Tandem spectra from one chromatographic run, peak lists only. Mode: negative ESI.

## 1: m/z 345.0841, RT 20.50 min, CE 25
     mass Intensity
-------------------
  115.052        45
  119.013       100
  121.039        39
  160.997        34
  190.951        29
  211.057        34
  213.091        32
  215.006        30
  215.124        39
  216.986        61
  218.986        29
  224.107        34
  237.017        30
  245.092        77
  248.968        58
  253.033        48
  259.000        33
  264.108        30
  273.086        41
  300.133        44
  326.981        32
  345.085        83

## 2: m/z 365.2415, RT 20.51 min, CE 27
     mass Intensity
-------------------
  108.986       100
  130.973        26
  132.989        18
  154.984        27
  185.866        19
  192.973        24
  192.984        31
  196.979        19
  209.003        21
  210.946        25
  216.988        27
  224.993        19
  232.960        40
  264.028        19
  266.035        21
  278.979        18
  293.165        18
  311.162        43
  327.986        41
  328.975        37
  331.245        31
  365.241        21

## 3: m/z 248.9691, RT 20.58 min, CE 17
     mass Intensity
-------------------
  175.035         2
  182.973         2
  210.996         1
  248.969       100

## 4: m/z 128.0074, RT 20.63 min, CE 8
     mass Intensity
-------------------
  128.007       100

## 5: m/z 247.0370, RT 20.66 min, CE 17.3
     mass Intensity
-------------------
  111.994        45
  120.941       100
  129.156        13
  134.068        19
  138.154        63
  166.990        89
  175.040        30
  202.055        44
  227.949        13

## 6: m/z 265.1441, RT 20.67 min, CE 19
     mass Intensity
-------------------
  108.988         6
  111.007         6
  116.994         3
  118.155         1
  157.095         3
  170.005         5
  179.033         2
  225.140         2
  265.144       100

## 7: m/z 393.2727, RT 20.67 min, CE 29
     mass Intensity
-------------------
  101.070        64
  168.984        80
  173.000        30
  196.062        41
  208.994        27
  230.999        40
  240.959        33
  240.984        25
  241.983        30
  263.983        23
  266.985        66
  267.092        22
  268.974        30
  270.999        47
  285.988        66
  310.997        39
  316.013        22
  328.978        30
  334.986        30
  339.191       100
  354.994        43
  376.978        66

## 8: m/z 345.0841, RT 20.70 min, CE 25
     mass Intensity
-------------------
  116.994        16
  118.999        36
  119.013       100
  120.015        15
  121.024        18
  133.074        20
  146.019        19
  154.991        34
  161.093        14
  186.955        22
  196.985        14
  197.992        29
  231.019        17
  240.999        14
  245.087        28
  248.967        39
  248.990        14
  258.060        24
  296.933        18
  326.968        22
  328.095        28
  345.089        27

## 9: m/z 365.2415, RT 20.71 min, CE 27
     mass Intensity
-------------------
  104.993        27
  108.990        57
  118.991        42
  124.998        35
  164.994        52
  170.981        33
  182.983        33
  183.010        37
  194.972        27
  202.988       100
  208.964        26
  224.034        25
  251.982        25
  282.959        24
  304.972        22
  305.983        22
  306.982        22
  309.161        32
  311.163        52
  325.997        26
  331.186        24
  346.983        24

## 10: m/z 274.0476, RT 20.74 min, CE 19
     mass Intensity
-------------------
  108.987        83
  117.922        40
  119.014        23
  128.009        25
  142.959       100
  149.988        38
  151.120        40
  171.992        68
  173.000        48
  178.988        64
  181.007        26
  188.004        80
  194.990        22
  202.049        72
  203.055        54
  217.097        45
  222.009        30
  234.024        23
  234.947        41
  234.995        25
  254.982        83
  255.982        29

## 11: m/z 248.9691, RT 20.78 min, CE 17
     mass Intensity
-------------------
  108.989         1
  127.046         1
  139.109         2
  154.988         1
  160.984         1
  192.003         3
  211.987         1
  231.003         2
  248.969       100

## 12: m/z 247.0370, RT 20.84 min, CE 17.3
     mass Intensity
-------------------
  117.989        44
  136.982        35
  154.989        30
  210.972       100
  230.977        31

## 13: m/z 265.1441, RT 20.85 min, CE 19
     mass Intensity
-------------------
  119.029         4
  136.982         4
  153.035         2
  154.992         5
  158.033         3
  165.020         1
  165.065         1
  171.087         5
  182.991         2
  217.003         6
  220.981         7
  225.982         3
  237.982         2
  265.144       100

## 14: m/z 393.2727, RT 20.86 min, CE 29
     mass Intensity
-------------------
  108.986       100
  110.895        42
  119.018        56
  142.992        34
  146.988        29
  178.033        42
  178.988        84
  191.010        27
  223.013        49
  242.983        37
  274.970        35
  278.979        46
  280.977        36
  288.971        63
  292.225        34
  314.983        36
  323.978        32
  337.156        30
  339.193        97
  345.977        50
  354.968        58
  374.982        30

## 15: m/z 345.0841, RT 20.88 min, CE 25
     mass Intensity
-------------------
  109.040        14
  119.015       100
  120.015        22
  127.019        15
  130.989        16
  133.009        11
  144.990        20
  146.984        15
  168.990        31
  173.032        11
  173.991        30
  198.037        10
  202.992        12
  216.992        17
  236.990        22
  241.757        11
  245.096        20
  248.969        50
  260.976        16
  278.002        11
  284.989        12
  291.088        17

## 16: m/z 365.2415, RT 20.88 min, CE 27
     mass Intensity
-------------------
  100.063        26
  127.101        20
  130.989        22
  150.996        22
  166.990        19
  186.122        24
  192.983        23
  195.005        33
  198.979        29
  222.006        21
  242.075        27
  254.980        35
  256.976        24
  257.982        22
  282.977        18
  293.176        26
  296.993        18
  304.979        22
  311.163       100
  322.019        21
  329.217        27
  338.974        18

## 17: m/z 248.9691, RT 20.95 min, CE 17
     mass Intensity
-------------------
  115.991         2
  137.988         1
  160.983         1
  230.982         1
  247.059         1
  248.969       100

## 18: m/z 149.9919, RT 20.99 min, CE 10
     mass Intensity
-------------------
  108.018        29
  109.026       100
  118.896        40
  132.985        16
  149.996        43

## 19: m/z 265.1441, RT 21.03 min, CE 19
     mass Intensity
-------------------
  114.102         1
  116.995         4
  127.011         4
  150.885         1
  162.006         3
  178.982         5
  191.994         2
  246.988         1
  248.975         6
  265.144       100

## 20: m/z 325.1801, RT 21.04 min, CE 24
     mass Intensity
-------------------
  119.049         6
  131.999         1
  144.989         1
  157.006         3
  168.105         3
  169.999         4
  170.987         2
  183.009        34
  184.013        11
  185.004         4
  197.024         3
  197.115         2
  198.031         2
  212.009         1
  225.055         5
  238.046         6
  239.052         1
  240.077         1
  261.012         1
  261.213         1
  281.280         2
  325.179       100

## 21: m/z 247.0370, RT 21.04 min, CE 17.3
     mass Intensity
-------------------
  109.035        43
  125.135       100
  177.026        50
  228.983        48

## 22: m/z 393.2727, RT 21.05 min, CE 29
     mass Intensity
-------------------
  126.059        13
  130.993        12
  140.976        16
  141.088        24
  152.993        17
  180.864        18
  192.990        23
  206.944        17
  210.032        11
  244.984        15
  252.989        14
  255.009        12
  268.973        35
  276.971        22
  287.002        22
  296.975        15
  306.982        11
  329.982        20
  339.199       100
  374.975        10
  376.956        15
  376.980        19

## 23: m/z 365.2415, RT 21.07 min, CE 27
     mass Intensity
-------------------
  108.989        14
  116.987        16
  147.979        35
  183.009        15
  199.987        15
  208.948        13
  214.991        17
  227.098        14
  238.978        30
  240.995        21
  254.981        24
  255.985        16
  262.983        27
  278.975        16
  293.177        14
  295.014        24
  304.979        13
  309.171        22
  311.160       100
  326.980        17
  331.242        22
  347.009        16

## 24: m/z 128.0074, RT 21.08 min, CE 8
     mass Intensity
-------------------
  109.991        39
  128.008       100

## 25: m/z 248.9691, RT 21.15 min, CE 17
     mass Intensity
-------------------
  124.418         1
  248.970       100

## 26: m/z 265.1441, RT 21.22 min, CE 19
     mass Intensity
-------------------
  136.974         1
  150.880         2
  205.121         2
  265.144       100

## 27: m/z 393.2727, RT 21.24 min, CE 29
     mass Intensity
-------------------
  161.991        13
  183.005        10
  202.992        12
  210.981         6
  226.013         8
  253.092         7
  266.985         8
  278.002         9
  279.007         8
  279.962         8
  293.278        11
  306.976         6
  312.972        11
  313.005         6
  327.968         8
  334.973         8
  337.201         7
  339.196       100
  349.999         9
  354.977        22
  373.984         8
  379.282         6

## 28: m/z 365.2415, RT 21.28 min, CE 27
     mass Intensity
-------------------
  110.928         6
  136.006         8
  136.982         6
  154.988         5
  164.001         6
  164.989        10
  170.986         5
  183.011         9
  204.986         5
  213.971         5
  239.069         6
  248.976         5
  255.204         9
  284.977         5
  285.977         7
  301.999         7
  308.004         8
  309.167        19
  311.164       100
  348.938         9
  348.977         7
  349.000         5

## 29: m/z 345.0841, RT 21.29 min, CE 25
     mass Intensity
-------------------
  115.050         7
  118.995         4
  119.015        34
  132.015         4
  177.003         5
  188.078         3
  204.986         4
  237.988         6
  242.019         4
  245.092         3
  246.097         4
  248.968       100
  249.969         4
  253.033         4
  254.014         3
  256.975         4
  263.006         3
  266.109         5
  278.983         8
  280.977         3
  286.968         6
  328.971         4

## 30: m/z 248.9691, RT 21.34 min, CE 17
     mass Intensity
-------------------
  248.970       100
  249.028         2
  249.054         2
  249.072         1

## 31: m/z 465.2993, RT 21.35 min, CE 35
     mass Intensity
-------------------
  156.039         9
  165.002         4
  173.000         4
  206.998         4
  226.988         7
  229.155         4
  239.983         4
  241.178         4
  266.984         6
  289.977         5
  294.974         4
  311.163         5
  316.982         6
  318.971         5
  337.181        12
  338.186         4
  338.987        11
  351.179         5
  382.987         4
  416.970         4
  420.016         6
  465.298       100

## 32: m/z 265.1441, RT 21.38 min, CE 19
     mass Intensity
-------------------
  118.987         3
  125.993         6
  178.991         3
  180.995         1
  182.974         1
  210.992         2
  212.031         3
  216.987        10
  252.051         6
  265.144       100

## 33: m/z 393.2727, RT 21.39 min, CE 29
     mass Intensity
-------------------
  136.048        12
  140.963         8
  145.057         5
  152.989         8
  158.967        10
  162.011         9
  166.994        16
  168.975         8
  176.991         5
  183.007        25
  208.995        10
  217.988         8
  226.973         9
  228.986         9
  233.008         6
  276.033        16
  277.997        12
  290.969         7
  302.933         5
  337.201         8
  339.194       100
  356.984         6

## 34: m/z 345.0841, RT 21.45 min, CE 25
     mass Intensity
-------------------
  118.991        10
  119.015        68
  120.016         7
  126.094        13
  134.993         8
  164.020         8
  166.990         9
  201.096         7
  202.075         7
  224.989        21
  244.999         7
  245.093        17
  246.086         8
  248.969       100
  249.972         7
  259.993         8
  278.979        12
  284.977        10
  287.989         7
  301.003         8
  306.976        10
  328.019        11

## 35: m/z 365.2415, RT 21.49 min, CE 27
     mass Intensity
-------------------
  113.061         6
  154.993         6
  164.002         7
  175.041         7
  183.006         6
  186.993        10
  199.160         6
  202.993        12
  209.044         8
  220.980         6
  222.980         6
  228.991        10
  237.988         6
  254.248         6
  264.023         6
  267.001         7
  286.996        10
  293.174        18
  295.171         7
  309.170        36
  310.176        12
  311.164       100

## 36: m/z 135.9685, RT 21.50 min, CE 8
     mass Intensity
-------------------
  116.614        21
  123.217         7
  135.969       100

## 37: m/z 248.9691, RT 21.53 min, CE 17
     mass Intensity
-------------------
  108.075         1
  136.982         1
  164.007         2
  165.007         1
  191.997         1
  217.982         3
  233.008         1
  235.983         1
  248.969       100

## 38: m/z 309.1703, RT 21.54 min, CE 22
     mass Intensity
-------------------
  119.033         3
  119.044         4
  122.974         6
  135.004         2
  142.179         4
  183.009        89
  183.982         3
  184.014        14
  197.026         3
  198.034         4
  239.074         2
  267.098         2
  309.170       100

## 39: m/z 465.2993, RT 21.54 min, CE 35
     mass Intensity
-------------------
  109.966         7
  113.021         5
  128.994         5
  134.025         6
  135.025         4
  145.998         5
  150.878         7
  150.996         8
  171.032         5
  173.117         5
  204.981         8
  259.002         5
  278.979         4
  293.175         7
  310.004         5
  314.983         6
  337.182         6
  358.989         6
  380.986         4
  426.983         5
  428.965         5
  465.299       100

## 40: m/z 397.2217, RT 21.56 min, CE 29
     mass Intensity
-------------------
  106.990         3
  119.048         3
  122.974         7
  134.022         3
  135.965         3
  182.984         2
  183.009        17
  183.171         2
  184.017         8
  187.988         3
  192.988         3
  256.983         3
  265.145         5
  325.181         9
  326.180         3
  337.200         7
  339.195       100
  340.199        25
  341.191         6
  358.970         3
  380.976         3
  397.222        89

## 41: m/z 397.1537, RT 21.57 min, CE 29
     mass Intensity
-------------------
  119.048         3
  122.973         9
  165.088         4
  183.008        12
  184.015         5
  214.017         2
  240.985         4
  265.145         3
  276.980         2
  325.178        13
  326.183         8
  337.202         4
  339.195       100
  340.200        20
  341.190         7
  341.206         4

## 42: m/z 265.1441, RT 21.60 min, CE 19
     mass Intensity
-------------------
  111.009         1
  135.028         2
  169.156         1
  191.000         2
  198.996         1
  216.990         3
  265.144       100

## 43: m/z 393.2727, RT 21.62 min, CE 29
     mass Intensity
-------------------
  119.014         4
  166.990         3
  174.002         4
  176.013         3
  183.010         7
  195.004         6
  207.998         4
  210.992         5
  211.042         3
  229.040         4
  242.983         2
  265.135         3
  281.117         3
  288.001         3
  293.161         3
  321.209         3
  325.175         4
  327.975         3
  337.176         5
  337.205         6
  339.196       100
  355.952         3

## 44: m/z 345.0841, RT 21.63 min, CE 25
     mass Intensity
-------------------
  115.048        10
  119.014        72
  123.080        11
  128.040         9
  128.988         8
  132.989         9
  135.018        10
  138.082        11
  144.073        10
  174.017         9
  190.991        13
  196.980        10
  215.978        12
  240.990        11
  248.968       100
  259.931         8
  265.007        17
  278.979        16
  280.981         8
  281.055        10
  284.989        11
  298.975         8

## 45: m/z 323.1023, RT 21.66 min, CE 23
     mass Intensity
-------------------
  119.047         4
  170.000         2
  183.009       100
  184.016        24
  185.019         2
  197.025         4
  198.031         3
  238.048         2
  265.144        31
  266.146         5

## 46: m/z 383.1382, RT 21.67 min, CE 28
     mass Intensity
-------------------
  183.009        20
  184.016         8
  200.987         2
  208.983         2
  265.144         5
  309.169         3
  311.163        10
  325.137         3
  325.180       100
  326.184        22
  327.174         5

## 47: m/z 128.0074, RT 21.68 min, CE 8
     mass Intensity
-------------------
  126.902        39
  128.008       100

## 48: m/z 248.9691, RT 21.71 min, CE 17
     mass Intensity
-------------------
  192.004         1
  248.969       100

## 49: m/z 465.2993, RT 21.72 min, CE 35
     mass Intensity
-------------------
  162.996         4
  165.012         6
  173.082         4
  182.982         5
  232.983         5
  241.038         4
  252.984         4
  268.015         5
  280.978         9
  293.177         7
  294.161         4
  322.099         4
  323.991         6
  326.054         4
  337.176         7
  337.980         7
  356.971         4
  360.982         5
  364.976         7
  366.981         6
  431.332         4
  465.298       100

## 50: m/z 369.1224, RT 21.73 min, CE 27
     mass Intensity
-------------------
  108.987         4
  181.009         2
  183.008        23
  184.012         5
  197.019         2
  297.148         5
  309.171         2
  311.126         4
  311.165       100
  312.168        26
  313.162         5
  314.163         3

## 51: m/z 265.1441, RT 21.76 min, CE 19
     mass Intensity
-------------------
  168.976         2
  265.145       100

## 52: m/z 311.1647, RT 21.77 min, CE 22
     mass Intensity
-------------------
  119.049         5
  170.005         1
  171.005         2
  183.009        55
  183.989         3
  184.014        12
  185.004         5
  198.032         6
  211.984         2
  247.166         1
  247.201         2
  253.000         1
  311.164       100

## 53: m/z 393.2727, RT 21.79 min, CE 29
     mass Intensity
-------------------
  108.966         7
  108.986         8
  117.013         9
  118.897         7
  137.995        10
  166.990         8
  183.009        10
  183.981         7
  205.002        11
  212.015         9
  215.006         8
  229.007         8
  238.045         7
  238.977         7
  258.978         9
  266.979         8
  306.964        11
  311.163        27
  337.194         8
  338.199        15
  339.193       100
  354.987        15

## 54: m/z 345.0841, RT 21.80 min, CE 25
     mass Intensity
-------------------
  115.074         9
  117.020         9
  118.029        10
  119.014        38
  119.082        14
  135.000        11
  168.989        13
  183.004        12
  204.990        13
  215.008        19
  238.988        14
  244.995        10
  245.073        11
  248.967       100
  253.022        20
  264.965        16
  266.979        12
  291.105        12
  324.988        10
  326.979        10
  331.154        15
  345.082        21

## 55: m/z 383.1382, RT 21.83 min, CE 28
     mass Intensity
-------------------
  136.983         3
  183.007        29
  184.017         6
  215.001         2
  311.165        19
  312.167         7
  313.163         2
  325.134         3
  325.180       100
  326.181        28
  327.182         6
  364.975         3

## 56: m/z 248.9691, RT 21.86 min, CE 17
     mass Intensity
-------------------
  118.988         1
  124.959         1
  149.072         1
  157.991         2
  181.985         1
  231.003         1
  248.969       100

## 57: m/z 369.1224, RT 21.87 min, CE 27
     mass Intensity
-------------------
  182.979         3
  183.009        24
  184.014         7
  185.004         3
  297.149         9
  311.164       100
  312.167        26
  313.166        10

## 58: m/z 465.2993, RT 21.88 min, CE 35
     mass Intensity
-------------------
  161.966         6
  173.000         6
  179.006         7
  211.012         7
  234.995        11
  283.023         7
  292.974         7
  296.993        11
  298.964         6
  302.974         8
  309.980         7
  314.971         8
  317.026         7
  318.957         5
  320.981         6
  322.988         6
  323.162        12
  325.011         7
  328.000         6
  403.019         7
  428.949         9
  465.299       100

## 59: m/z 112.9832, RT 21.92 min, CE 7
     mass Intensity
-------------------
  112.895        83
  112.981       100

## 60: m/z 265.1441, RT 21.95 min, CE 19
     mass Intensity
-------------------
  111.009         4
  116.904         4
  161.006         1
  218.974         2
  244.979         5
  265.144       100

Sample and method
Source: Homo sapiens
MS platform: Agilent 6550 QTOF
Clinical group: unexplained infertility
Material: follicular fluid
Method: HILIC negative mode
Sample: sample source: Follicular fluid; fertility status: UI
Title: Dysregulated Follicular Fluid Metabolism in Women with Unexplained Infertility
